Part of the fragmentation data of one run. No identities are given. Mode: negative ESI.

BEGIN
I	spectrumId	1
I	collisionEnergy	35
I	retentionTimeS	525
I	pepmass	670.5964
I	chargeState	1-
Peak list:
{670.597, 999}
{374.290, 484}
{130.050, 146}
{630.913, 85}
{267.230, 83}
{157.815, 80}
{322.338, 79}
{252.148, 77}
{230.814, 76}
{118.050, 72}
{336.934, 67}
END

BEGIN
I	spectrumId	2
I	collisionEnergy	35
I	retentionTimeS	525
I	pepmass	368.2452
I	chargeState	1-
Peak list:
{324.091, 999}
{224.076, 451}
{296.097, 364}
{266.014, 291}
{186.857, 226}
{156.997, 205}
{292.267, 186}
{196.817, 183}
{143.030, 175}
END

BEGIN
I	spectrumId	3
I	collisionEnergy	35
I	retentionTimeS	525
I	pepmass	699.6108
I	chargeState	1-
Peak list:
{407.760, 999}
{201.981, 899}
{420.284, 866}
{164.040, 846}
{139.153, 831}
{460.542, 788}
{132.059, 781}
{101.903, 762}
{187.074, 754}
END

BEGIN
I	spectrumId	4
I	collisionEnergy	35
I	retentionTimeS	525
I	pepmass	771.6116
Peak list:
{725.606, 999}
{295.262, 389}
{296.266, 268}
{707.497, 95}
{392.808, 57}
{607.727, 52}
{401.040, 51}
{445.798, 50}
{402.869, 49}
{691.768, 48}
{232.047, 45}
{126.009, 35}
{133.002, 35}
{116.079, 33}
{114.019, 30}
END

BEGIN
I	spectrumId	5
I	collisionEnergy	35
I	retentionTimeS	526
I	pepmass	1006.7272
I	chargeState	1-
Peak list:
{1006.727, 999}
{844.677, 183}
{616.471, 103}
{729.064, 51}
{564.034, 42}
{615.750, 42}
{145.036, 40}
{191.011, 40}
{204.091, 37}
{111.858, 32}
END

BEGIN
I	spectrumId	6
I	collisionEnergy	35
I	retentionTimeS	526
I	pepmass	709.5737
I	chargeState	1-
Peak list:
{671.606, 999}
{663.616, 490}
{112.985, 265}
{375.295, 241}
{709.577, 184}
{381.186, 148}
{305.147, 139}
{550.677, 133}
{378.919, 133}
{454.399, 124}
{183.171, 119}
END

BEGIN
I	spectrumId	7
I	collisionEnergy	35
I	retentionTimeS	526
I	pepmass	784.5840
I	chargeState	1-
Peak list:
{295.262, 999}
{784.583, 532}
{112.985, 90}
{670.592, 33}
{506.320, 26}
{399.993, 24}
{167.028, 20}
{175.878, 20}
{240.160, 20}
{178.912, 17}
{130.949, 16}
{104.855, 15}
END

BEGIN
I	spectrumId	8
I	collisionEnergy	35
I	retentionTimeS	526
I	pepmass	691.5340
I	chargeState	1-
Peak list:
{646.531, 999}
{628.520, 692}
{392.235, 44}
{112.984, 26}
{142.910, 25}
END

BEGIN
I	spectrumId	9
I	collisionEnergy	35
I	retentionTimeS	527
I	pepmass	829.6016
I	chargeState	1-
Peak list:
{281.247, 999}
{422.248, 698}
{395.240, 654}
{257.773, 634}
{208.201, 555}
{176.068, 493}
{110.975, 477}
{103.143, 360}
{104.019, 324}
END

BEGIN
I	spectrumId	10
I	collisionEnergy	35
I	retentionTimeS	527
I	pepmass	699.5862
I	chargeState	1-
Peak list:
{173.404, 999}
{147.306, 539}
{147.317, 502}
{699.590, 387}
{147.326, 317}
{147.298, 287}
{107.420, 159}
{261.490, 152}
{147.290, 147}
{92.064, 144}
{134.678, 139}
{116.327, 133}
{147.262, 131}
{147.335, 130}
END

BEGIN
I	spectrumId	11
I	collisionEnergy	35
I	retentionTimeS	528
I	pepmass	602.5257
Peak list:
{554.261, 999}
{442.677, 994}
{393.015, 932}
{480.163, 930}
{162.809, 841}
{528.567, 839}
{310.768, 765}
END

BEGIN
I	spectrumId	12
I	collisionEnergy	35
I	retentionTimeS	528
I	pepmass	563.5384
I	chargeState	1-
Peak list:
{283.263, 999}
{221.933, 716}
{505.559, 621}
{487.301, 612}
{270.789, 609}
{142.093, 553}
{248.054, 524}
END

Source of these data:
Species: Homo sapiens
MS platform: Obitrap ID-X Tribrid
Clinical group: deceased body donor
Time: 219 days post-mortem
Decomposition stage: Skeletonised
Material: tibial bone
Method: HILIC, negative ESI, metabolomics
Project: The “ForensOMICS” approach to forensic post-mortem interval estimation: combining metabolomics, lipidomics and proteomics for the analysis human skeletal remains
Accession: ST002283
